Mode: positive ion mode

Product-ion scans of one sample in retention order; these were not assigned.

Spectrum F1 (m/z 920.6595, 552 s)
97.0601	12
101.0944	17
117.0891	22
175.1301	19
186.1200	26
229.9252	17
233.1666	14
302.2068	12
325.2695	16
349.2576	11
360.2578	14
371.2388	17
418.7903	11
677.9661	12
769.9813	15
789.9911	18
838.5762	13
839.0493	16
916.6241	100
917.1176	53
917.6362	66
918.1275	17

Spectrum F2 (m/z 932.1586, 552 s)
272.1836	8
279.2400	7
303.1964	9
599.3638	7
617.2563	6
669.4025	7
737.4904	7
748.8336	6
775.6752	7
795.5156	6
807.4649	6
818.5017	6
848.3807	7
849.0961	12
850.0846	7
850.4347	7
928.6415	7
929.6826	11
930.1337	7
930.3310	6
930.6334	25
932.1533	100

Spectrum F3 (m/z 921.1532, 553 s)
117.0892	30
175.1310	41
186.1237	34
215.1411	35
234.1787	25
244.1607	42
273.1935	39
302.7027	28
331.2249	25
371.2457	28
561.3586	23
719.4803	30
737.5034	24
789.9965	51
836.0829	26
916.6324	44
917.1292	100
917.6266	56
918.1255	66
918.6136	59
919.1389	27
919.6039	29

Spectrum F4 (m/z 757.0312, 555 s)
83.0852	7
99.1150	7
133.0816	10
175.1341	10
283.1707	8
308.2782	11
309.2753	13
311.2889	8
335.1855	7
374.7896	8
439.3079	8
440.8816	8
443.3549	7
471.3122	8
496.3592	9
536.3331	7
587.3738	7
686.4596	9
740.0156	9
755.0641	7
755.5121	13
757.0331	100

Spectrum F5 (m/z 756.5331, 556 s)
108.0863	4
117.0907	5
123.0360	5
173.1518	4
175.1286	4
228.8137	4
243.1725	3
247.8292	3
254.1746	3
301.2207	4
309.2798	5
310.6850	3
341.1520	3
684.7172	3
699.5011	3
699.7900	3
753.4841	6
753.5867	5
754.0471	4
754.2911	4
754.5676	8
756.5301	100

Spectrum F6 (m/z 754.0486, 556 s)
115.0645	37
207.0615	45
227.1338	36
233.1756	35
251.0948	35
307.2647	48
311.2892	73
366.0083	45
487.3278	44
496.8388	35
531.9807	41
585.0309	41
697.4628	35
709.9553	44
713.7192	60
719.4728	40
750.4311	51
750.7079	41
751.4848	100
751.5555	83
752.5035	63
754.0413	45

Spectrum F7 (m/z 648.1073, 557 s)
113.1310	8
151.0834	7
186.1216	9
188.0179	9
195.1148	8
233.0242	8
267.1706	9
282.9334	9
294.9889	7
301.1638	9
309.2263	8
327.0738	8
341.1391	7
342.2118	9
444.2905	8
447.3197	12
645.3723	10
645.4476	8
645.4914	7
645.5355	9
646.4370	10
648.1047	100

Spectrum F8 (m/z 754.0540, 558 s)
79.0500	31
90.9781	30
108.0877	31
185.1362	63
207.2141	34
301.7235	38
307.2623	51
309.2830	50
331.7358	36
351.7319	40
385.2552	36
399.0798	53
477.8206	34
503.3279	36
525.4828	36
585.3191	45
705.2189	48
714.7133	43
726.4943	35
751.5258	44
752.5117	49
754.0572	100

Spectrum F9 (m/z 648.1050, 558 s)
117.0892	20
123.0523	6
175.1338	7
185.1142	9
248.1668	8
249.1186	6
255.1597	6
257.1659	7
284.8157	7
286.1917	7
309.2732	10
343.2488	7
349.2621	6
619.1946	8
621.4237	6
640.7761	9
645.4106	8
645.4709	12
645.9461	11
646.4532	10
646.4847	12
648.1055	100

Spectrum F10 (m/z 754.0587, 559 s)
117.0914	46
133.1009	38
173.1572	40
185.1328	48
215.1369	40
243.1627	57
267.1770	46
307.2552	65
312.2636	43
339.1401	38
365.2766	40
385.1815	52
457.2398	43
516.9915	38
604.4260	41
660.1888	44
683.4432	43
701.7685	52
749.7026	46
750.4843	92
750.5784	60
751.4612	100

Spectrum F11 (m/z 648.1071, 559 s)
85.1000	4
113.0951	4
117.0884	8
135.1169	5
175.1376	4
186.1217	4
193.1282	4
215.1477	5
228.8126	4
244.1613	8
264.2619	6
291.2246	4
345.2370	4
397.2348	5
445.3640	4
561.6721	5
583.0674	6
644.1788	4
645.4487	4
645.4902	8
646.4364	4
648.1055	100

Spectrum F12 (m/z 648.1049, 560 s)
81.0668	4
117.0914	10
146.1123	4
182.1119	4
207.1017	4
233.1692	4
248.1644	4
266.8413	4
308.8189	5
309.2815	4
325.2707	4
362.2605	5
438.7832	5
463.1534	5
525.8589	4
603.2936	4
641.0880	5
644.4826	5
644.6895	6
646.3678	5
646.4559	4
648.1064	100

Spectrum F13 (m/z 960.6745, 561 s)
184.2155	6
203.1116	8
213.0727	9
237.1102	8
256.1130	7
277.1947	10
287.1812	7
481.3119	8
487.2008	6
566.1412	8
625.3872	11
654.7712	7
794.5370	7
796.8555	7
803.0720	8
877.4268	9
880.0573	8
881.4214	7
956.4166	9
956.7678	8
957.1764	11
960.6708	100

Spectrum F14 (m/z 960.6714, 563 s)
123.0533	8
153.0547	7
215.1377	9
239.1170	7
333.1913	9
347.2190	9
379.1895	7
445.3345	7
505.3215	8
711.4161	9
875.5703	11
882.5790	8
903.2884	10
907.2487	8
944.0630	7
945.9970	7
950.6793	8
956.5521	9
957.7103	8
958.1272	7
958.1863	16
960.6735	100

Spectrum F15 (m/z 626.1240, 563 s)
137.1058	3
175.1305	3
186.9628	2
212.9133	2
229.9193	3
245.9365	3
248.9185	2
287.9477	4
311.9499	3
329.9572	2
331.9536	3
393.9740	3
413.9775	3
476.9995	2
477.9835	2
478.9944	2
539.9994	3
541.0064	5
559.0240	2
622.0264	19
623.0318	100
624.0345	15

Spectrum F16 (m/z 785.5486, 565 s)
117.0894	12
233.1768	7
239.1474	8
267.1527	10
284.8108	7
381.1035	9
425.2121	10
494.7775	8
553.3610	8
577.0862	8
619.4352	7
630.3763	8
781.5108	15
782.0187	10
782.2816	28
782.5459	16
782.8922	7
783.0416	13
783.0955	8
783.4266	10
783.4955	12
785.5540	100

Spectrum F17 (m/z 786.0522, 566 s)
99.0796	9
137.0569	6
175.1306	15
184.0740	8
197.0764	8
209.0669	6
282.1641	8
331.2426	6
398.2816	6
660.9829	6
732.1138	10
757.0186	6
781.8224	6
782.2851	18
782.4715	6
783.0458	7
783.1829	7
783.4906	9
783.5699	8
783.6271	10
784.5106	9
786.0517	100

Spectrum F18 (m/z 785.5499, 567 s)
99.0790	5
173.0587	4
173.1563	4
195.1469	8
214.1472	4
234.8340	4
253.1355	5
272.1967	4
301.2222	4
333.2992	4
484.6615	4
570.7220	4
778.5276	4
782.0339	5
782.2769	4
782.5322	13
783.0180	6
783.0712	8
783.1427	4
783.5742	8
783.9716	4
785.5528	100

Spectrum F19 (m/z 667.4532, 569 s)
101.0916	11
165.0262	11
175.1333	25
214.1422	10
247.8190	20
255.1604	10
273.1885	19
284.8004	10
413.2956	10
429.2785	10
445.2679	11
452.6872	10
474.9725	10
510.2558	10
565.4079	12
574.3922	10
589.1077	10
657.7639	10
662.5684	13
664.4630	11
665.4206	13
667.4506	100

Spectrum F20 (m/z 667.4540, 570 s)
152.1054	7
174.0896	6
186.1187	7
201.0530	6
208.1361	8
215.1440	10
271.3052	6
272.0732	6
287.0603	12
292.6876	9
336.2649	7
349.2595	7
413.2614	6
431.2903	6
472.2660	7
505.3325	8
583.3996	10
655.8338	10
664.4745	9
665.3127	6
665.4295	12
667.4532	100

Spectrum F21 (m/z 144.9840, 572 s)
99.0435	1
103.9533	5
115.9659	1
121.9643	100
122.9664	5
123.9629	4
125.9679	1
131.9594	48
133.9550	3
144.9807	38

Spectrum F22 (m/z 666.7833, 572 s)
101.0945	27
115.0779	33
117.0864	49
135.0820	33
166.1245	39
175.1353	60
215.1460	30
248.1676	28
284.8712	31
323.1440	41
371.2285	28
414.2213	28
445.2794	38
535.4991	37
626.2303	44
643.1083	29
650.4221	30
656.8596	32
663.3140	38
663.4495	31
664.5994	43
666.7841	100

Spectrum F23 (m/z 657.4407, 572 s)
81.0301	8
89.0586	9
99.0782	10
115.0766	15
117.0883	11
175.1309	16
179.1029	10
228.1447	10
233.1627	9
247.1577	10
267.1872	9
380.2508	10
399.8035	14
409.2604	10
447.2992	10
486.7033	9
525.3517	15
526.9997	9
553.3675	14
612.4581	9
655.4590	13
657.4370	100

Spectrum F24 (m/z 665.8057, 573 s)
81.0267	61
115.0728	32
132.9870	40
175.1290	34
179.0869	34
186.1238	54
187.1260	32
233.1782	60
248.1633	67
269.1332	35
272.1756	40
275.1096	40
281.1376	30
329.0873	37
371.1864	37
394.3021	41
531.6146	52
555.3680	32
582.9450	46
654.0266	41
663.4677	100
663.9774	32

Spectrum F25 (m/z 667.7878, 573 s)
80.9488	2
117.0892	7
195.0396	2
227.8106	3
247.1601	3
286.8603	6
302.7023	3
305.8693	3
359.2291	2
435.2831	3
447.2917	2
497.3320	2
498.6617	3
575.3817	2
641.9460	3
663.5015	3
664.2883	2
664.4625	2
665.4260	5
665.4697	3
666.2257	2
667.7872	100

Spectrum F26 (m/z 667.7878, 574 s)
186.1209	6
227.8188	5
247.1574	4
247.8292	3
267.1748	8
291.2169	3
305.8616	3
342.2061	3
389.2466	3
439.1898	3
483.9672	3
527.3568	3
640.6676	3
652.6353	3
653.3890	3
662.7334	3
664.4468	3
664.9336	4
665.4112	7
665.8649	3
665.9670	3
667.7877	100

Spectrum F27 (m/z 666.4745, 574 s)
80.9461	57
124.9324	68
137.0578	59
175.1413	70
185.1274	77
215.1432	59
235.1024	61
243.0986	59
268.1205	84
306.2032	77
313.1927	64
321.2889	66
327.0684	84
344.9363	82
416.2511	77
455.3246	84
551.3439	70
607.3912	89
640.4244	68
662.7631	80
663.4567	64
664.4693	100

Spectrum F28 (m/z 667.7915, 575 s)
117.0900	6
158.9624	3
175.1283	2
186.1248	5
195.0959	2
215.1415	5
254.1730	2
282.2777	3
286.8565	2
301.8821	2
331.7428	3
371.7113	3
389.2668	3
446.2777	2
496.9900	2
506.2367	2
508.3472	2
524.8279	2
566.4281	3
665.4466	2
666.0976	4
667.7892	100

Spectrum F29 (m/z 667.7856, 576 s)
99.0781	5
117.0923	4
118.0750	3
137.1056	6
186.1221	4
195.1440	3
209.1396	3
215.1574	3
233.1794	3
248.1606	3
271.1637	3
273.1887	5
281.8501	3
331.2063	3
364.2427	3
411.2045	3
574.3864	3
581.9073	3
662.5238	3
665.2034	3
666.1712	3
667.7887	100

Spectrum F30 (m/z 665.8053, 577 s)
89.0573	37
123.1157	43
186.1145	45
206.1557	78
232.1176	43
262.1479	54
293.6960	45
383.1378	43
416.2491	38
474.7345	72
478.0020	38
495.0502	40
495.2663	100
497.2442	42
508.3662	40
559.0112	43
562.3550	43
563.3848	58
582.9034	42
607.3739	46
611.3542	51
663.4536	38

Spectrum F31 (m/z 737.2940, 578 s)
141.0977	7
194.1067	7
215.1450	10
305.1536	7
322.2154	7
345.2113	6
387.8069	6
398.9462	8
457.2568	14
532.0101	6
564.4415	8
569.3862	100
569.4423	7
570.3881	32
571.3941	9
615.3964	6
649.3277	8
668.4389	7
734.5032	8
735.1587	11
735.4847	8
735.5213	6

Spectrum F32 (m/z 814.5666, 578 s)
142.9412	88
203.0461	79
266.9897	73
267.9211	73
271.1640	73
272.6989	79
363.1729	70
380.7692	73
467.8029	100
569.3828	100
574.4564	70
595.3569	70
642.9496	91
659.4655	82
660.4374	85
671.4573	76
690.8923	85
704.7170	100
728.0057	76
810.5452	73
811.1924	82
811.8971	70

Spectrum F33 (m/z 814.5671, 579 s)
157.1367	9
172.9837	8
261.1578	9
308.8244	8
364.7349	8
383.2865	11
391.1926	9
423.2510	8
517.3599	8
554.3781	11
632.9147	8
642.7863	8
658.0694	9
735.4620	8
761.4923	8
781.1160	10
796.0909	8
811.5207	12
811.5797	15
812.5224	13
812.6498	8
814.5725	100

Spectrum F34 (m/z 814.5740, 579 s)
84.0506	4
163.0712	4
206.8732	5
211.0914	7
285.1355	5
301.2191	7
309.2669	7
344.2429	5
504.8112	5
539.2269	5
632.4974	6
669.8967	6
699.9962	6
715.2159	5
787.0492	6
808.8524	7
811.0388	7
811.2891	5
812.0994	6
812.3134	6
812.6003	10
814.5769	100

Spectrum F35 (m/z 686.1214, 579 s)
157.0960	16
166.1238	14
209.8858	14
235.1779	14
263.1270	16
267.1497	13
286.1946	18
306.1914	16
349.1642	17
389.2487	27
415.2617	16
416.9367	19
427.2630	19
443.3468	16
487.3238	15
606.9215	14
607.4269	18
637.0906	22
640.4495	17
680.1632	17
683.4371	19
686.1241	100

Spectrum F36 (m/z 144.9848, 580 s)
100.0736	2
121.9360	1
121.9647	100
123.9655	4
131.9606	40
132.9565	1

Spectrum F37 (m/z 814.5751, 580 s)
181.0859	7
229.0058	5
275.1112	4
289.2515	4
303.0847	6
441.2981	5
525.8622	5
580.3420	4
581.2134	5
649.1490	5
657.6321	6
688.3852	5
707.4381	4
729.9946	5
772.0181	5
776.8908	5
808.2047	4
811.5305	6
812.1000	9
812.5917	7
812.6700	6
814.5698	100

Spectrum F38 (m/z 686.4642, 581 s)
115.0737	15
175.1309	7
214.1364	7
247.1586	9
286.1273	7
324.9704	7
325.2369	7
341.2197	9
348.1463	9
349.1896	9
350.2104	9
353.1891	9
389.2370	6
429.2924	9
438.2940	7
517.2447	8
524.3236	7
641.4317	7
647.2719	7
683.4525	12
684.9597	13
686.4656	100

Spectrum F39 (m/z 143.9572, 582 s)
98.0560	3
102.9561	3
121.9640	100
131.9601	59
132.9313	4
132.9712	6
133.8841	2
133.9722	5
135.9776	6

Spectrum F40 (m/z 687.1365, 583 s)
81.0287	4
156.0892	4
190.9031	11
216.1442	4
217.1006	4
225.1151	4
228.1365	5
243.1594	8
247.8245	4
398.2207	4
445.2682	4
564.3804	4
642.4428	5
667.0922	4
667.9976	4
684.4542	12
684.8004	7
685.1482	8
685.2013	4
685.4458	24
685.5353	7
687.1370	100

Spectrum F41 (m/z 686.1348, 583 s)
167.0031	16
211.0871	14
214.1349	13
225.0823	12
306.2091	21
351.2107	16
370.8110	13
403.2426	19
457.2924	17
564.3877	13
603.5455	12
606.0519	17
626.3923	13
636.3499	15
648.7477	14
659.6248	15
672.3660	12
683.3550	14
683.7854	12
684.4713	27
686.1365	100

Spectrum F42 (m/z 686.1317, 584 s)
123.0417	7
178.0926	7
185.1104	7
198.1413	6
247.1506	6
251.1865	8
281.0977	7
305.8717	8
313.2000	8
331.7365	7
343.1484	8
346.9677	8
349.9528	6
359.2274	7
359.8070	6
401.2326	8
674.0036	8
682.5696	10
683.3369	7
683.7040	10
684.4499	15
686.1313	100

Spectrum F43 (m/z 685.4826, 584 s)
101.0691	71
181.0824	51
247.8291	57
281.1402	49
305.2047	84
331.8878	57
458.7384	67
468.2434	69
503.3163	49
505.3536	63
514.2265	69
574.3801	53
605.5907	57
609.5420	49
643.1862	49
656.7704	65
679.4714	57
682.1421	57
682.4341	71
682.9744	100
683.3200	76
683.5482	63

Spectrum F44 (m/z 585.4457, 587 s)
80.9443	10
91.0548	7
124.0822	5
139.1099	5
148.9776	5
177.0874	5
191.0283	5
221.0738	5
248.8629	12
250.8612	5
294.1579	5
297.2799	5
417.0298	5
420.1176	5
420.2961	5
526.2217	6
542.9988	5
558.0144	5
583.3325	9
583.4057	8
583.4663	8
585.4457	100

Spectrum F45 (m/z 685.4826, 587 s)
87.0400	61
137.0818	61
175.1258	59
179.0665	64
214.1304	73
215.0256	64
222.1333	98
224.0989	100
227.8075	68
243.1582	86
247.8222	84
267.1728	66
317.1567	73
383.3552	61
496.3262	75
505.3313	77
541.2524	61
549.0438	73
579.0477	75
662.0665	66
677.6903	86
683.9576	66

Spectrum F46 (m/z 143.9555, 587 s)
101.0700	3
114.9525	3
121.9640	100
122.9690	3
130.9524	3
131.9597	30

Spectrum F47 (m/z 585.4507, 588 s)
80.9459	3
82.9445	3
109.0711	2
190.9016	2
221.1271	3
239.0954	2
243.1651	3
247.0434	3
248.8561	4
274.9284	3
281.0215	3
297.1616	3
416.8645	3
522.0500	3
524.3538	3
558.0159	3
571.0422	3
571.5305	3
582.5418	3
583.3859	4
583.5243	4
585.4506	100

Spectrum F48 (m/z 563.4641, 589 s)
99.0431	6
135.1374	9
153.1541	8
191.1057	8
209.0818	7
209.1157	100
210.1160	16
216.0251	6
237.1103	76
238.1134	8
282.2805	11
293.1764	32
294.1750	13
311.2679	8
343.2449	6
400.3118	8
432.8563	6
507.4096	23
508.3986	13
510.4327	8
560.5187	10
561.3957	10

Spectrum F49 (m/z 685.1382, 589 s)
171.1289	35
186.1228	51
233.1748	86
247.8263	100
290.1325	55
358.9404	55
366.1935	38
393.2153	62
402.9479	48
404.1474	40
430.2705	40
495.3207	58
501.3731	48
548.3400	43
563.4713	37
678.6541	46
681.6166	45
681.7710	62
681.8074	42
682.0172	43
682.0925	60
682.4597	48

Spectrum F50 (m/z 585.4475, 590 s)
80.9335	2
80.9465	4
102.1270	2
123.0448	3
143.0923	2
155.0611	2
173.0749	2
197.1191	2
209.0788	2
237.1092	2
258.8789	2
277.1389	2
289.2503	2
302.0813	2
336.2546	2
393.9927	2
405.1120	2
426.2817	2
531.3878	2
582.4315	2
583.2787	3
585.4466	100

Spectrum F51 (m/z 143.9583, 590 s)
114.9545	3
121.9641	100
131.9597	38
133.9712	3

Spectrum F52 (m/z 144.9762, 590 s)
100.0744	1
104.9496	1
114.9533	2
116.9452	1
117.8365	1
121.9645	100
122.9643	1
123.9636	6
130.9441	2
131.9606	46
132.9633	2

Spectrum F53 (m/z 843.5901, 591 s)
82.9507	8
173.1548	16
283.2556	8
331.2061	12
365.7427	12
385.1773	8
412.9302	12
474.3198	10
509.2417	9
661.7845	8
758.0116	9
764.4953	8
791.1843	9
840.0615	13
840.3383	14
840.5916	17
840.8125	9
840.8602	8
841.0922	17
841.4288	8
841.6267	8
843.5938	100

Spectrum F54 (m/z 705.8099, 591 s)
101.0967	21
115.0743	23
115.1102	23
121.0619	26
172.1041	24
189.0756	19
190.9026	27
195.0963	35
203.0502	29
214.1388	21
228.1400	24
321.0996	19
331.2020	19
335.1283	21
447.0143	22
484.6659	24
491.3219	24
535.1169	24
615.2234	26
669.2834	19
688.7943	21
705.8112	100

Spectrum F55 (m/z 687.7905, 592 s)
137.1047	23
175.1304	30
233.1768	29
236.1315	23
344.8930	21
355.0888	22
409.2689	19
427.9547	21
429.2780	24
447.2940	20
451.3472	25
451.3960	21
494.9758	24
496.3252	34
521.0197	22
553.3561	23
685.1873	24
685.2606	21
685.2941	25
685.4434	55
686.1459	21
687.7971	100

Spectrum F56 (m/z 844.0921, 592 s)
115.1181	21
159.1181	12
175.1325	13
276.1551	10
299.9124	9
313.1353	10
341.9292	11
400.2814	12
492.6582	11
507.9528	10
524.6911	11
617.0147	10
669.2159	9
671.9538	9
706.4842	12
749.5215	12
759.0126	12
840.5867	40
840.8248	17
841.5961	10
842.0778	11
844.1024	100

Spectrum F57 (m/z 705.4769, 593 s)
80.9358	12
190.9005	17
223.0657	13
231.1989	14
248.1681	12
267.1718	13
273.1918	15
302.1968	11
311.3059	15
345.1377	10
353.2378	11
365.1406	16
435.2610	12
540.0736	12
556.9644	12
590.3940	12
635.4939	12
686.7905	15
687.1653	14
701.4595	11
702.4643	23
705.4805	100

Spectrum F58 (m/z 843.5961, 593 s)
115.9574	6
123.0402	8
182.9579	5
225.1278	5
363.2067	5
438.2509	7
600.5576	6
612.4026	6
642.7570	5
687.1368	5
783.5130	5
839.5467	6
839.6080	5
839.7601	5
840.0944	17
840.3370	10
840.5905	13
840.8389	14
840.8831	6
841.0835	7
841.3321	9
843.5876	100

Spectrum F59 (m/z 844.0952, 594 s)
132.9608	8
185.1429	11
273.1933	8
381.1880	8
438.2892	10
544.7264	8
618.5341	8
760.5299	9
761.5009	8
803.0468	8
828.0479	8
835.7329	11
840.0764	12
840.4791	11
840.5718	25
840.7095	11
840.8254	8
841.1040	29
841.3623	10
841.9316	10
842.1268	18
844.0952	100

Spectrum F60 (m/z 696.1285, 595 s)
81.0293	14
115.0738	12
117.0886	15
135.0543	12
165.0683	9
173.0699	11
185.1168	21
190.9070	13
214.1351	14
229.9080	9
269.9963	9
305.1999	14
307.1372	10
324.8832	12
330.2174	10
445.2732	9
467.2618	9
502.3484	11
653.4501	12
661.6353	11
680.7994	10
696.1328	100
